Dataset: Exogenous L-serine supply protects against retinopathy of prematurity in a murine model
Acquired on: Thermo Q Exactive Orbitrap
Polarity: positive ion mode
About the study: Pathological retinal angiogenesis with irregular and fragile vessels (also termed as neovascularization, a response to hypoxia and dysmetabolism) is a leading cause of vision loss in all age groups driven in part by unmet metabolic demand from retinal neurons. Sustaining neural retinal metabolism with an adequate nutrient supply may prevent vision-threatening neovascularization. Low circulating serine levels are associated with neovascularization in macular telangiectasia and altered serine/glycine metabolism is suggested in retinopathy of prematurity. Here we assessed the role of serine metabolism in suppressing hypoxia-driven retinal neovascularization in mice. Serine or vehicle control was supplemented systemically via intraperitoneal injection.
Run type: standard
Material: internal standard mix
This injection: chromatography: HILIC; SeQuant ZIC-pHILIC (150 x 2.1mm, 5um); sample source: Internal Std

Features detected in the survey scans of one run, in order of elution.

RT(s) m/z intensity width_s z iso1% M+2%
589 122.0934 9.9e3 11 - - -
589 88.4360 6.8e3 33 - - -
592 192.0603 5.2e4 13 - - -
592 100.0945 9.0e3 13 - - -
594 194.1119 2.8e4 14 - - -
594 235.0681 1.3e4 13 - - -
594 143.0835 1.2e4 11 - - -
594 84.4308 7.6e3 18 - - -
594 189.0978 6.4e3 10 - - -
595 270.0848 4.2e4 11 - - -
595 182.0807 3.9e4 14 - - -
595 126.0725 3.7e4 11 - - -
595 155.0704 3.5e4 14 - - -
595 204.0713 3.1e4 10 - - -
595 111.0813 3.0e4 11 - - -
595 230.0634 1.9e4 13 - - -
595 116.0884 1.6e4 13 - - -
595 165.0541 1.3e4 10 - - -
595 143.0927 8.4e3 8 - - -
595 449.1543 8.1e3 10 - - -
595 125.0378 7.1e3 25 - - -
595 132.0654 6.7e3 65 - - -
596 129.0915 5.7e4 13 - - -
596 129.0641 5.2e4 13 - - -
596 123.0845 3.6e4 8 - - -
596 97.0748 2.6e4 11 - - -
596 190.1012 2.2e4 11 - - -
596 136.0754 1.9e4 14 - - -
596 114.0727 1.7e4 11 - - -
596 175.0573 1.6e4 15 - - -
596 258.0534 1.4e4 15 - - -
596 100.0662 1.2e4 11 - - -
596 213.0863 8.8e3 13 - - -
596 176.0894 8.3e3 24 - - -
596 421.1550 6.8e3 7 - - -
596 74.0857 6.6e3 24 - - -
596 193.1080 6.5e3 39 - - -
598 252.0454 3.4e4 14 - - -
598 145.0672 1.9e4 15 - - -
598 271.0809 1.8e4 11 - - -
598 78.3375 7.9e3 40 - - -
598 274.0273 7.8e3 15 - - -
599 122.1056 1.3e4 67 - - -
599 270.0470 7.1e3 10 - - -
599 96.0560 6.8e3 21 - - -
599 212.0942 6.4e3 74 - - -
601 192.1545 2.2e4 15 - - -
601 192.1585 1.1e4 11 - - -
602 168.0894 8.3e3 7 - - -
602 158.0961 7.2e3 61 - - -
602 212.1639 6.0e3 26 - - -
603 264.0366 8.9e3 102 - - -
603 230.1393 6.8e3 54 - - -
606 162.1121 1.1e4 26 - - -
606 73.0847 7.2e3 49 - - -
606 265.0339 6.7e3 42 - - -
606 226.0911 6.4e3 57 - - -
606 82.0657 6.1e3 12 - - -
607 123.0845 4.0e4 140 - - -
607 235.0919 1.0e4 8 - - -
607 247.1659 7.5e3 57 - - -
609 89.0350 1.7e4 22 - - -
609 204.0863 7.2e3 28 - - -
609 244.1901 7.0e3 44 - - -
609 138.0660 6.9e3 53 - - -
609 294.8764 6.7e3 42 - - -
609 258.9750 6.4e3 44 - - -
610 160.1077 7.4e3 68 - - -
610 138.0911 6.6e3 115 - - -
610 347.0939 6.3e3 12 - - -
610 179.0633 6.3e3 21 - - -
610 252.9965 6.1e3 22 - - -
612 178.1070 3.5e4 11 - - -
612 348.0695 2.3e4 8 - - -
612 229.1541 1.6e4 12 - - -
612 436.1957 1.1e4 39 - - -
612 380.9160 6.5e3 8 - - -
612 103.0869 6.0e3 42 - - -
612 142.0861 5.9e3 19 - - -
613 134.0810 7.1e3 47 - - -
613 221.7329 6.9e3 43 - - -
613 72.0450 6.3e3 32 - - -
613 356.2896 5.9e3 8 - - -
614 122.0582 8.1e3 8 - - -
616 105.9536 5.3e4 25 - - -
616 219.0469 1.9e4 53 - - -
616 273.0394 6.4e3 36 - - -
617 115.0868 7.7e3 32 - - -
617 273.0601 6.5e3 22 - - -
618 112.0395 7.9e3 81 - - -
618 100.0509 6.4e3 28 - - -
618 85.0289 5.9e3 10 - - -
620 322.8467 7.3e3 97 - - -
620 126.0742 7.1e3 33 - - -
621 396.9152 1.7e4 40 - - -
621 218.9358 1.5e4 86 - - -
621 219.0261 1.0e4 14 - - -
621 251.0313 1.0e4 43 - - -
621 257.9545 8.8e3 48 - - -
621 177.0574 7.5e3 35 - - -
